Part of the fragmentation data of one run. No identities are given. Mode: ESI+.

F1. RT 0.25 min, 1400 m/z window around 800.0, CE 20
715.0364 ... 100

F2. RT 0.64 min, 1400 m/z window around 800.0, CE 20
182.9743 ... 100, 224.0013 ... 89, 1034.4115 ... 43

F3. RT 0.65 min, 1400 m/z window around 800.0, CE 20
110.0168 ... 41, 151.0461 ... 32, 182.9755 ... 100, 183.9783 ... 27, 184.9733 ... 33, 184.9795 ... 24, 198.9550 ... 44, 224.0070 ... 54

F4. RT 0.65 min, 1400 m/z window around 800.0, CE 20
110.0169 ... 56, 125.9968 ... 25, 151.0453 ... 19, 151.0504 ... 17, 167.0249 ... 21, 182.9759 ... 100, 183.9837 ... 22, 184.9719 ... 33, 184.9817 ... 29, 198.9570 ... 46, 224.0057 ... 54, 225.0053 ... 32, 225.9997 ... 24, 226.0090 ... 23

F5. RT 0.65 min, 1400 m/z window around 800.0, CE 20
110.0175 ... 47, 125.9982 ... 24, 151.0511 ... 28, 167.0256 ... 19, 182.9768 ... 100, 183.9774 ... 36, 184.9775 ... 39, 198.9549 ... 47, 224.0069 ... 80, 224.0255 ... 21, 225.0004 ... 16, 225.0121 ... 18, 226.0098 ... 21, 239.9873 ... 19

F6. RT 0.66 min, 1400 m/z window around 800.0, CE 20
110.0185 ... 26, 125.9937 ... 9, 126.0002 ... 13, 151.0472 ... 12, 182.9764 ... 100, 183.9733 ... 18, 183.9814 ... 15, 184.9745 ... 21, 198.9547 ... 22, 224.0072 ... 40, 225.0072 ... 14, 226.0074 ... 14, 239.9854 ... 7

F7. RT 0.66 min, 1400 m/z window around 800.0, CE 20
110.0194 ... 28, 125.9936 ... 9, 125.9988 ... 13, 151.0449 ... 13, 182.9750 ... 100, 183.9753 ... 29, 184.9571 ... 5, 184.9741 ... 32, 198.9554 ... 42, 224.0066 ... 60, 225.0055 ... 30, 225.0209 ... 6, 225.9947 ... 7, 226.0078 ... 17, 239.9881 ... 16

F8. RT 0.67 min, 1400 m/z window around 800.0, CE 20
110.0175 ... 36, 125.9983 ... 21, 151.0462 ... 16, 151.0554 ... 6, 182.9757 ... 100, 183.9705 ... 15, 183.9765 ... 21, 184.9752 ... 45, 198.9553 ... 35, 224.0077 ... 50, 225.0052 ... 23, 226.0083 ... 18, 239.9862 ... 14, 240.0032 ... 4

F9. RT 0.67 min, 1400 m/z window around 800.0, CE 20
110.0168 ... 28, 125.9961 ... 15, 182.9771 ... 100, 183.9777 ... 34, 184.9739 ... 24, 198.9567 ... 32, 224.0084 ... 55, 225.0069 ... 20, 226.0034 ... 18, 239.9822 ... 9, 312.9415 ... 6

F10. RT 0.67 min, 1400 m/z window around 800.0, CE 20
110.0193 ... 34, 125.9969 ... 27, 151.0482 ... 19, 167.0241 ... 12, 182.9758 ... 100, 183.9762 ... 26, 184.9740 ... 45, 198.9556 ... 32, 224.0047 ... 64, 225.0089 ... 13, 226.0099 ... 14, 239.9905 ... 10

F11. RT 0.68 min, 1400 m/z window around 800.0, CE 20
110.0178 ... 28, 125.9952 ... 20, 182.9756 ... 100, 183.9781 ... 26, 184.9741 ... 31, 198.9538 ... 43, 214.9290 ... 8, 224.0067 ... 57, 225.0096 ... 13, 226.0031 ... 21, 239.9817 ... 12, 239.9933 ... 11

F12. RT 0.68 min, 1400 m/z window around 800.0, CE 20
110.0184 ... 35, 111.0189 ... 14, 125.9963 ... 23, 151.0478 ... 19, 182.9752 ... 100, 183.9765 ... 28, 184.9743 ... 29, 198.9543 ... 36, 224.0065 ... 53, 225.0096 ... 13, 226.0030 ... 18, 239.9816 ... 13

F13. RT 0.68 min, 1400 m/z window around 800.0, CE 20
110.0180 ... 24, 125.9986 ... 22, 167.0282 ... 8, 182.9755 ... 100, 183.9774 ... 26, 184.9769 ... 36, 198.9561 ... 40, 199.9537 ... 9, 224.0073 ... 52, 225.0056 ... 16, 226.0063 ... 15, 239.9841 ... 13

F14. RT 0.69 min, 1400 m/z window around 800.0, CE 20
110.0181 ... 34, 125.9960 ... 24, 182.9774 ... 100, 183.9763 ... 22, 184.9762 ... 24, 185.9752 ... 9, 198.9553 ... 50, 200.9523 ... 8, 214.9348 ... 11, 224.0067 ... 49, 225.0082 ... 19, 226.0006 ... 14, 226.0145 ... 9, 239.9881 ... 15

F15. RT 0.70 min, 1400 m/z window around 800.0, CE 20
110.0182 ... 26, 125.9966 ... 22, 151.0482 ... 8, 167.0229 ... 8, 182.9730 ... 100, 183.9759 ... 21, 184.9763 ... 29, 198.9557 ... 50, 200.9532 ... 9, 214.9274 ... 11, 214.9426 ... 8, 224.0068 ... 40, 225.0041 ... 9, 226.0060 ... 16, 239.9864 ... 16

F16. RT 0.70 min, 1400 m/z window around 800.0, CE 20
110.0181 ... 34, 125.9978 ... 41, 151.0476 ... 20, 167.0262 ... 14, 182.9758 ... 100, 183.9764 ... 31, 184.9743 ... 36, 198.9559 ... 61, 199.9561 ... 13, 200.9533 ... 16, 214.9327 ... 19, 224.0069 ... 71, 224.9964 ... 3, 225.0108 ... 19, 226.0022 ... 18, 239.9841 ... 20

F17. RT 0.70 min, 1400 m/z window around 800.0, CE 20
110.0178 ... 27, 125.9935 ... 26, 125.9995 ... 21, 151.0438 ... 14, 151.0504 ... 12, 167.0242 ... 17, 182.9752 ... 100, 183.9763 ... 44, 184.9732 ... 29, 198.9547 ... 74, 200.9565 ... 8, 214.9333 ... 29, 224.0077 ... 64, 225.0108 ... 24, 226.0015 ... 14, 226.0145 ... 12, 239.9848 ... 17, 239.9991 ... 13

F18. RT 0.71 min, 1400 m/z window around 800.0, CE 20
110.0193 ... 21, 125.9965 ... 48, 151.0456 ... 18, 167.0264 ... 13, 182.9771 ... 100, 183.9649 ... 8, 183.9780 ... 27, 184.9758 ... 47, 198.9552 ... 80, 199.9574 ... 13, 214.9308 ... 24, 224.0047 ... 66, 225.0077 ... 27, 226.0043 ... 22, 239.9810 ... 21, 239.9937 ... 16

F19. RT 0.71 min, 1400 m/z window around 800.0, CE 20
110.0181 ... 45, 125.9966 ... 54, 182.9770 ... 98, 183.9785 ... 35, 184.9716 ... 38, 198.9530 ... 100, 200.9503 ... 20, 200.9618 ... 10, 223.9888 ... 5, 224.0066 ... 35, 225.0061 ... 15, 226.0027 ... 20, 226.0123 ... 13, 239.9876 ... 27

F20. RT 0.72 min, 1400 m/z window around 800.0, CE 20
110.0182 ... 55, 125.9959 ... 68, 167.0230 ... 31, 167.0320 ... 16, 175.1246 ... 18, 175.1325 ... 25, 182.9751 ... 100, 183.9704 ... 25, 183.9792 ... 56, 184.9758 ... 35, 198.9551 ... 87, 199.9572 ... 25, 214.9332 ... 46, 214.9450 ... 28, 224.0045 ... 82, 225.0058 ... 32, 239.9787 ... 26, 239.9966 ... 20

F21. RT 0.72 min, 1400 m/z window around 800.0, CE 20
110.0178 ... 37, 125.9964 ... 39, 151.0479 ... 29, 167.0285 ... 24, 175.1341 ... 61, 182.9752 ... 100, 184.9763 ... 42, 198.9563 ... 99, 199.9572 ... 23, 214.9332 ... 29, 224.0063 ... 50, 225.0078 ... 30

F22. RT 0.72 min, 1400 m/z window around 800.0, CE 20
110.0203 ... 27, 116.0806 ... 25, 125.9951 ... 50, 175.1324 ... 100, 182.9774 ... 44, 198.9548 ... 71, 214.9327 ... 16, 224.0071 ... 50

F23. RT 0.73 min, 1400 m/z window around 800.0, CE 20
175.1328 ... 100, 182.9738 ... 27, 198.9549 ... 35

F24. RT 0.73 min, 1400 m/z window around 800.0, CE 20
175.1324 ... 100

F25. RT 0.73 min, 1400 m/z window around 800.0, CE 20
122.9348 ... 80, 175.1326 ... 100, 223.0340 ... 23, 223.0439 ... 17, 235.0686 ... 11, 235.0777 ... 21, 251.0468 ... 25

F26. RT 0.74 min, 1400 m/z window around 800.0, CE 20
122.9344 ... 100, 175.1306 ... 41, 206.9005 ... 20, 206.9122 ... 9, 223.0429 ... 15, 251.0510 ... 18, 290.8656 ... 18, 290.8804 ... 10, 334.9951 ... 5, 335.0111 ... 7

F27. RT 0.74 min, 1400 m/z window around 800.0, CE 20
122.9329 ... 100, 175.1305 ... 38, 206.9028 ... 18, 223.0369 ... 5, 223.0437 ... 12, 235.0689 ... 13, 235.0817 ... 9, 251.0371 ... 14, 251.0511 ... 20, 274.8850 ... 6, 274.8983 ... 11, 290.8527 ... 9, 290.8665 ... 16, 290.8864 ... 5, 292.8629 ... 9, 292.8817 ... 4, 320.8843 ... 9, 320.8967 ... 4

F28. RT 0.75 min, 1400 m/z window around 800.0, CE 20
122.9347 ... 100, 124.9326 ... 15, 175.1326 ... 31, 206.8999 ... 33, 208.8964 ... 9, 231.9974 ... 8, 232.0074 ... 10, 235.0685 ... 7, 235.0753 ... 8, 251.0390 ... 12, 251.0479 ... 15, 251.0602 ... 10, 274.8900 ... 9, 290.8609 ... 21, 290.8808 ... 13, 292.8417 ... 5, 292.8674 ... 9

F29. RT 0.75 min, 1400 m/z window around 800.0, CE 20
122.9344 ... 100, 124.9322 ... 13, 175.1324 ... 9, 206.9006 ... 22, 223.0356 ... 9, 251.0477 ... 11, 274.8984 ... 8, 290.8698 ... 21, 292.8574 ... 5, 526.7905 ... 4

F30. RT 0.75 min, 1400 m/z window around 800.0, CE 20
122.9348 ... 100, 124.9329 ... 19, 175.1324 ... 19, 190.9239 ... 10, 206.9025 ... 22, 208.8982 ... 9, 212.8558 ... 8, 251.0373 ... 8, 251.0464 ... 15, 274.8973 ... 11, 290.8683 ... 26, 292.8604 ... 6, 292.8818 ... 4

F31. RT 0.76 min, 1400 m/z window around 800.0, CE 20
122.9345 ... 100, 124.9323 ... 17, 175.1313 ... 16, 190.9218 ... 5, 190.9283 ... 9, 206.8951 ... 23, 206.9031 ... 25, 208.9052 ... 7, 212.8582 ... 8, 223.0308 ... 4, 223.0404 ... 7, 251.0480 ... 12, 251.0624 ... 11, 274.8853 ... 5, 274.8932 ... 9, 290.8662 ... 19, 290.8796 ... 13, 292.8658 ... 8

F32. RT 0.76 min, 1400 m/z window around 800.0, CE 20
122.9347 ... 100, 124.9320 ... 16, 175.1342 ... 22, 190.9292 ... 9, 206.9012 ... 34, 208.8954 ... 9, 212.8592 ... 24, 251.0473 ... 17, 274.8758 ... 6, 274.8929 ... 16, 290.8668 ... 22

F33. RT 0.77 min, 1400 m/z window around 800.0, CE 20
122.9344 ... 100, 124.9337 ... 15, 175.1326 ... 18, 190.9196 ... 7, 190.9283 ... 9, 206.9002 ... 30, 208.9004 ... 9, 212.8519 ... 13, 212.8671 ... 12, 223.0363 ... 7, 251.0423 ... 8, 251.0553 ... 11, 274.8923 ... 9, 290.8689 ... 15, 292.8637 ... 8, 296.8330 ... 5

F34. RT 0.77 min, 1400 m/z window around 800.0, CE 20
122.9347 ... 100, 124.9343 ... 8, 175.1314 ... 14, 206.9003 ... 37, 208.8987 ... 6, 212.8463 ... 4, 212.8598 ... 11, 251.0519 ... 9, 274.8943 ... 11, 290.8676 ... 21, 292.8561 ... 5, 292.8697 ... 8, 292.8831 ... 4, 458.8065 ... 7

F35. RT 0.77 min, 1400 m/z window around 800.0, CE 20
122.9344 ... 100, 124.9350 ... 8, 175.1321 ... 10, 190.9278 ... 5, 206.9010 ... 28, 208.9004 ... 8, 212.8633 ... 7, 251.0490 ... 8, 274.8901 ... 11, 276.8895 ... 4, 290.8660 ... 22, 292.8590 ... 7, 292.8698 ... 6

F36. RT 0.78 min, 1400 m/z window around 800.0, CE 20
122.9343 ... 100, 124.9330 ... 11, 175.1360 ... 13, 190.9246 ... 8, 206.9013 ... 32, 208.8903 ... 5, 208.9022 ... 7, 212.8613 ... 9, 251.0384 ... 8, 251.0484 ... 6, 251.0578 ... 6, 274.8883 ... 10, 274.9021 ... 6, 290.8662 ... 23, 292.8698 ... 12

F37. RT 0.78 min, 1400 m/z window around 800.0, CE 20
122.9345 ... 100, 124.9323 ... 17, 175.1295 ... 12, 175.1402 ... 4, 188.1955 ... 5, 190.9144 ... 4, 190.9296 ... 5, 206.9024 ... 27, 208.9010 ... 6, 212.8689 ... 13, 251.0489 ... 7, 274.8826 ... 5, 274.9013 ... 10, 290.8689 ... 18, 292.8628 ... 7

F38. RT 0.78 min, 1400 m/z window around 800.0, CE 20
122.9346 ... 100, 124.9314 ... 15, 175.1323 ... 10, 175.1458 ... 4, 190.9269 ... 9, 206.9008 ... 42, 212.8682 ... 17, 251.0322 ... 4, 251.0435 ... 6, 251.0540 ... 7, 274.8884 ... 8, 274.9013 ... 6, 290.8677 ... 20, 292.8554 ... 7, 292.8664 ... 6, 292.8765 ... 5, 458.8270 ... 3

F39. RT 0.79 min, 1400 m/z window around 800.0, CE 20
122.9346 ... 100, 124.9338 ... 11, 175.1310 ... 8, 206.9021 ... 29, 212.8698 ... 19, 251.0479 ... 13, 251.0643 ... 5, 274.8923 ... 8, 290.8647 ... 23, 290.8865 ... 8, 292.8559 ... 4, 292.8678 ... 7

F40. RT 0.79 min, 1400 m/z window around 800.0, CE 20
122.9346 ... 100, 124.9342 ... 12, 175.1331 ... 20, 189.1499 ... 17, 206.9006 ... 50, 212.8670 ... 40, 223.0026 ... 17, 290.8592 ... 25, 290.8686 ... 30, 292.8623 ... 5, 296.8317 ... 6, 296.8432 ... 3, 458.7730 ... 3, 458.7936 ... 4, 458.8061 ... 4, 458.8288 ... 3

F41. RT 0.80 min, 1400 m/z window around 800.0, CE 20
122.9323 ... 100, 122.9369 ... 84, 175.1343 ... 37, 189.1510 ... 31, 206.8950 ... 24, 206.9048 ... 42, 212.8663 ... 68, 214.8639 ... 33, 222.9943 ... 38, 223.0051 ... 73, 223.0137 ... 55, 290.8622 ... 21, 290.8872 ... 5

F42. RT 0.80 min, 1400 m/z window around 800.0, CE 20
104.1143 ... 59, 122.9347 ... 37, 174.9104 ... 20, 175.1352 ... 31, 189.1426 ... 26, 207.0322 ... 19, 212.8651 ... 68, 223.0039 ... 100

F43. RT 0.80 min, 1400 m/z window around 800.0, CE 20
104.1168 ... 100, 175.1293 ... 12, 175.1378 ... 16, 185.0386 ... 16, 185.0490 ... 11, 212.8640 ... 30, 212.8811 ... 10, 222.9931 ... 17, 223.0105 ... 36

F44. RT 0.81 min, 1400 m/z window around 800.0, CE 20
104.1154 ... 100, 147.0885 ... 13, 174.9117 ... 18, 175.1344 ... 15, 185.0450 ... 12, 212.8642 ... 13, 212.8775 ... 10, 223.0031 ... 17, 310.8344 ... 5, 310.8455 ... 7

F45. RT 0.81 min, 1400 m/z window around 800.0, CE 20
104.1166 ... 100, 147.0882 ... 31, 174.9021 ... 12, 174.9105 ... 23, 185.0437 ... 26, 223.0041 ... 16

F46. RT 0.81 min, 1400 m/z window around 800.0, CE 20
104.1152 ... 100, 147.0854 ... 76, 147.0941 ... 31

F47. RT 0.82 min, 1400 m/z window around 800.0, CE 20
104.1172 ... 73, 147.0874 ... 100, 174.9074 ... 35

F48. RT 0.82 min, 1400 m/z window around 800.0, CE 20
104.0784 ... 75, 147.0872 ... 100, 148.0673 ... 29, 148.0725 ... 33, 184.0877 ... 32

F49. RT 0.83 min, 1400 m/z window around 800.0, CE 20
104.0780 ... 97, 147.0905 ... 100, 163.0723 ... 68, 343.1407 ... 42, 343.1546 ... 18

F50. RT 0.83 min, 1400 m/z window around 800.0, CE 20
104.0796 ... 59, 148.0704 ... 41, 163.0597 ... 18, 163.0727 ... 100, 325.1105 ... 8, 325.1249 ... 24, 325.1350 ... 19

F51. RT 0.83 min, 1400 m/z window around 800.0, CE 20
104.0792 ... 53, 120.0730 ... 37, 124.0494 ... 83, 145.0574 ... 54, 148.0724 ... 56, 163.0719 ... 100, 325.1351 ... 27, 325.1501 ... 20, 381.1115 ... 28, 381.1402 ... 5

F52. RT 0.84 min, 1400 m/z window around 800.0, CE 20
104.0795 ... 50, 120.0731 ... 24, 124.0486 ... 27, 127.0470 ... 20, 145.0615 ... 23, 148.0720 ... 29, 163.0721 ... 100, 191.1201 ... 11, 325.1335 ... 8, 343.1404 ... 10, 343.1591 ... 8, 343.1812 ... 3, 381.1005 ... 13, 381.1342 ... 5

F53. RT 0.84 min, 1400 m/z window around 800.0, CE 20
104.0780 ... 47, 120.0722 ... 13, 127.0489 ... 20, 145.0518 ... 14, 145.0603 ... 28, 145.0723 ... 4, 148.0715 ... 22, 163.0722 ... 100, 191.1201 ... 9, 270.1326 ... 7, 325.1150 ... 3, 325.1321 ... 9, 325.1438 ... 12, 343.1429 ... 8, 365.1293 ... 6, 381.1037 ... 9, 381.1176 ... 9

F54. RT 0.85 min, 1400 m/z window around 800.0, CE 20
104.0777 ... 34, 120.0753 ... 11, 124.0510 ... 7, 127.0510 ... 10, 145.0614 ... 23, 148.0707 ... 11, 163.0721 ... 100, 164.0703 ... 11, 191.1167 ... 9, 325.1227 ... 11, 325.1363 ... 10, 343.1262 ... 4, 343.1407 ... 5, 381.0997 ... 10

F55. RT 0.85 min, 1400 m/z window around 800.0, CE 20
104.0787 ... 16, 120.0759 ... 8, 127.0507 ... 12, 145.0598 ... 17, 148.0717 ... 15, 163.0721 ... 100, 164.0774 ... 7, 325.1315 ... 7, 325.1470 ... 7, 343.1341 ... 11, 343.1522 ... 5, 381.0889 ... 4

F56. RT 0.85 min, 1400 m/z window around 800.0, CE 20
104.0794 ... 27, 120.0732 ... 8, 122.0342 ... 11, 127.0472 ... 18, 145.0616 ... 17, 148.0720 ... 9, 163.0716 ... 100, 325.1333 ... 14, 325.1616 ... 6, 343.1349 ... 5, 343.1584 ... 6, 343.1661 ... 5, 381.0966 ... 4, 381.1148 ... 6

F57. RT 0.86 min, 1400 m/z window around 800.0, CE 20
104.0775 ... 25, 116.0791 ... 15, 127.0483 ... 15, 134.0916 ... 10, 145.0460 ... 5, 145.0603 ... 27, 145.0720 ... 7, 148.0702 ... 10, 163.0719 ... 100, 164.0693 ... 7, 164.0774 ... 7, 180.0970 ... 7, 325.1107 ... 5, 325.1354 ... 17, 343.1479 ... 6, 381.1046 ... 11, 381.1125 ... 12, 381.1280 ... 5

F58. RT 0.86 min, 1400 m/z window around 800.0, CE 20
104.0796 ... 21, 116.0802 ... 36, 127.0477 ... 9, 145.0604 ... 20, 148.0706 ... 26, 163.0725 ... 100, 164.0802 ... 12, 325.1306 ... 12, 343.1398 ... 3, 381.1097 ... 12

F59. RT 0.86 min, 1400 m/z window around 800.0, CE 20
104.0784 ... 19, 116.0790 ... 48, 127.0471 ... 16, 145.0620 ... 23, 148.0695 ... 22, 163.0721 ... 100, 180.0968 ... 5, 325.1306 ... 12, 325.1543 ... 5, 343.1385 ... 4, 343.1569 ... 3, 381.0849 ... 5, 381.1112 ... 10

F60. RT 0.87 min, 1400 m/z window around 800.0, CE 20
104.0795 ... 17, 116.0792 ... 44, 127.0513 ... 11, 145.0582 ... 30, 148.0718 ... 26, 163.0718 ... 100, 163.0951 ... 5, 164.0770 ... 8, 325.1319 ... 18, 343.1466 ... 5, 365.1353 ... 5, 381.1150 ... 11

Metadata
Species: Centella asiatica
Mass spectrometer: Waters Synapt-XS
This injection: material: callus; extract: methanol; method: HSS T3 C18 reversed phase, positive ESI, Synapt XS; treatment: white LED light; callus colour: purple; sample source: Centella callus
Project: Reprogramming the metabolome of Centella asiatica (L.) Urban callus: Profiling of newly synthesized cryptic anthocyanins triggered by LED light exposure
Accession: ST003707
